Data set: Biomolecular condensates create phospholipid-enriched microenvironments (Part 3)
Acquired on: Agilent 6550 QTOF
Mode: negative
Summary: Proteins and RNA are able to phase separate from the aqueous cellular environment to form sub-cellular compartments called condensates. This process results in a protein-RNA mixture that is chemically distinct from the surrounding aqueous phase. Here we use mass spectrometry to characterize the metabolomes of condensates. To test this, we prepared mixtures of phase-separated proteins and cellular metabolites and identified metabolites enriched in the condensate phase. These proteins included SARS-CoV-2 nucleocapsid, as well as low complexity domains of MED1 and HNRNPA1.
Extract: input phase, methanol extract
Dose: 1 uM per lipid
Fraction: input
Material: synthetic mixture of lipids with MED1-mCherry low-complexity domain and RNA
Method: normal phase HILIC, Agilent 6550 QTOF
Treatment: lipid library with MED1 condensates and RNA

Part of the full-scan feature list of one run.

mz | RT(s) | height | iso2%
160.063 | 531 | 1.6e4 | -
265.146 | 531 | 1.5e4 | -
261.034 | 531 | 1.2e4 | -
201.077 | 531 | 1.1e4 | -
337.205 | 531 | 8.7e3 | -
431.016 | 531 | 6.5e3 | -
204.064 | 532 | 1.3e4 | -
204.016 | 532 | 1.1e4 | -
236.005 | 532 | 7.7e3 | -
265.108 | 532 | 7.1e3 | -
242.221 | 532 | 7.0e3 | -
297.162 | 532 | 6.4e3 | -
156.029 | 533 | 1.5e4 | -
103.004 | 533 | 1.0e4 | -
383.974 | 533 | 9.7e3 | -
350.010 | 533 | 9.5e3 | -
134.034 | 533 | 8.5e3 | -
314.926 | 533 | 7.3e3 | -
169.059 | 533 | 6.8e3 | -
287.006 | 533 | 6.5e3 | -
199.015 | 533 | 6.5e3 | -
251.129 | 534 | 3.5e4 | -
211.134 | 534 | 2.3e4 | -
245.078 | 534 | 1.9e4 | -
305.999 | 534 | 1.8e4 | -
161.045 | 534 | 1.7e4 | -
275.165 | 534 | 1.7e4 | -
257.077 | 534 | 1.3e4 | -
301.026 | 534 | 1.2e4 | -
324.026 | 534 | 1.1e4 | -
191.999 | 534 | 1.1e4 | -
353.212 | 534 | 1.0e4 | -
205.160 | 534 | 9.3e3 | -
169.956 | 534 | 9.2e3 | -
307.005 | 534 | 8.8e3 | -
210.932 | 534 | 8.7e3 | -
231.006 | 534 | 8.5e3 | -
441.009 | 534 | 8.5e3 | -
447.024 | 534 | 8.3e3 | -
240.132 | 534 | 8.1e3 | -
